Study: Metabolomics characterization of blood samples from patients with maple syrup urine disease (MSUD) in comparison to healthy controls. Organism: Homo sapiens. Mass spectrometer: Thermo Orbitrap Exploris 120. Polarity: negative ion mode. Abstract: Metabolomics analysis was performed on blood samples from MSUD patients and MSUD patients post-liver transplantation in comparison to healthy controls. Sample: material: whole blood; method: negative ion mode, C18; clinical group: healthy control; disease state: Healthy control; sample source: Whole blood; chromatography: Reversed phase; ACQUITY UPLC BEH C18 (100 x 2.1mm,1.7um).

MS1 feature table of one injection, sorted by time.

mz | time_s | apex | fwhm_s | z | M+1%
894.6229 | 132 | 7.2e4 | 18 | - | -
389.1792 | 132 | 6.1e4 | 4 | - | -
221.0819 | 132 | 6.1e4 | 5 | - | -
383.1430 | 132 | 6.0e4 | 3 | - | -
241.9227 | 132 | 5.0e4 | 7 | - | -
129.0557 | 132 | 4.9e4 | 8 | - | -
474.2627 | 132 | 4.8e4 | 2 | - | -
128.9604 | 132 | 4.7e4 | 2 | - | -
159.1027 | 132 | 4.6e4 | 5 | - | -
826.5967 | 132 | 4.6e4 | 4 | - | -
249.1496 | 132 | 4.5e4 | 2 | - | -
397.2266 | 132 | 3.1e5 | 3 | - | -
438.2701 | 132 | 2.6e5 | 15 | - | -
804.3995 | 132 | 2.0e5 | 2 | 1 | 41
669.2964 | 132 | 2.0e5 | 3 | 1 | 34
483.3693 | 132 | 1.0e5 | 7 | - | -
657.4592 | 132 | 7.5e4 | 5 | - | -
782.4977 | 132 | 6.6e4 | 10 | 1 | 63
457.2363 | 132 | 6.1e4 | 3 | - | -
430.3175 | 132 | 5.6e4 | 3 | - | -
329.2699 | 132 | 5.5e4 | 7 | - | -
173.1183 | 132 | 5.2e4 | 7 | - | -
435.3118 | 132 | 5.0e4 | 6 | - | -
203.0213 | 132 | 4.9e4 | 5 | - | -
115.9207 | 132 | 7.6e5 | 23 | - | -
337.1844 | 132 | 1.7e5 | 6 | - | -
311.2593 | 132 | 1.4e5 | 7 | - | -
323.1900 | 132 | 1.2e5 | 2 | - | -
507.2730 | 132 | 9.9e4 | 3 | - | -
431.1930 | 132 | 9.4e4 | 9 | - | -
612.3304 | 132 | 5.0e4 | 2 | - | -
580.3394 | 133 | 2.1e5 | 4 | 1 | 43
626.3465 | 133 | 1.2e5 | 3 | 1 | 41
367.2854 | 133 | 1.1e5 | 3 | - | -
446.2331 | 133 | 8.5e4 | 3 | - | -
555.4419 | 133 | 7.4e4 | 20 | - | -
355.2854 | 133 | 6.2e4 | 7 | - | -
123.0187 | 133 | 5.0e4 | 5 | - | -
524.2784 | 133 | 6.4e5 | 3 | 1 | 27
672.1883 | 133 | 2.1e5 | 4 | 1 | 39
441.2529 | 133 | 1.3e5 | 3 | - | -
682.1498 | 133 | 6.2e4 | 4 | - | -
615.1700 | 133 | 5.0e4 | 1 | - | -
225.1860 | 133 | 7.8e5 | 4 | 1 | 15
660.1679 | 133 | 5.2e5 | 4 | 1 | 38
839.5638 | 133 | 3.0e5 | 19 | - | -
404.1047 | 133 | 5.8e4 | 4 | - | -
668.1705 | 133 | 5.6e4 | 4 | - | -
857.5180 | 133 | 5.2e4 | 3 | - | -
791.1233 | 133 | 4.9e4 | 2 | - | -
201.9575 | 133 | 4.6e4 | 3 | - | -
632.1729 | 134 | 3.3e5 | 4 | 1 | 45
696.1654 | 134 | 1.6e5 | 4 | 1 | 39
650.1390 | 134 | 1.0e5 | 4 | 1 | 41
429.3334 | 134 | 7.7e4 | 2 | - | -
485.2791 | 134 | 7.5e4 | 2 | - | -
426.1360 | 134 | 5.5e4 | 4 | - | -
570.1724 | 134 | 5.2e4 | 1 | - | -
429.3011 | 134 | 5.1e4 | 3 | - | -
646.1886 | 134 | 7.1e5 | 4 | 1 | 42
526.3150 | 134 | 4.2e5 | 2 | 1 | 34
512.2994 | 134 | 1.7e5 | 3 | 1 | 24
74.9096 | 134 | 1.5e5 | 4 | - | -
253.2173 | 134 | 1.2e5 | 5 | - | -
371.3167 | 134 | 8.7e4 | 5 | - | -
428.3381 | 134 | 7.8e4 | 5 | - | -
430.3538 | 134 | 7.1e4 | 5 | - | -
644.1934 | 134 | 6.7e4 | 4 | - | -
303.2331 | 134 | 5.5e4 | 2 | - | -
317.9769 | 134 | 4.8e4 | 3 | - | -
456.3333 | 134 | 4.7e4 | 3 | - | -
621.3047 | 134 | 4.7e4 | 2 | - | -
275.2017 | 134 | 1.9e5 | 5 | - | -
433.3283 | 134 | 1.1e5 | 2 | - | -
677.1578 | 134 | 9.7e4 | 4 | - | -
740.5235 | 134 | 6.9e4 | 11 | - | -
117.0204 | 134 | 4.8e4 | 4 | - | -
716.5233 | 134 | 4.7e4 | 2 | - | -
75.0211 | 134 | 4.7e4 | 3 | - | -
403.1949 | 134 | 2.0e5 | 4 | - | -
325.2749 | 135 | 2.4e5 | 5 | 1 | 27
424.2471 | 135 | 1.3e5 | 3 | - | -
437.2739 | 135 | 7.9e4 | 14 | - | -
367.2160 | 135 | 6.2e4 | 4 | - | -
437.1770 | 135 | 5.1e4 | 2 | - | -
602.3466 | 135 | 6.9e5 | 3 | 1 | 34
452.2781 | 135 | 2.8e5 | 3 | 1 | 20
424.1776 | 135 | 2.7e5 | 3 | 1 | 21
588.3310 | 135 | 2.4e5 | 3 | 1 | 36
251.2017 | 135 | 2.4e5 | 4 | 1 | 24
407.2419 | 135 | 8.8e4 | 3 | - | -
528.2734 | 135 | 8.6e4 | 3 | - | -
439.2734 | 135 | 5.6e4 | 10 | - | -
384.2418 | 135 | 5.5e4 | 2 | - | -
397.2960 | 135 | 5.0e4 | 2 | - | -
475.3076 | 135 | 4.8e4 | 3 | - | -
279.2330 | 135 | 5.5e5 | 4 | 1 | 23
482.3488 | 135 | 3.7e5 | 3 | 1 | 33
808.5135 | 135 | 2.3e5 | 15 | - | -
538.3152 | 135 | 1.4e5 | 4 | - | -
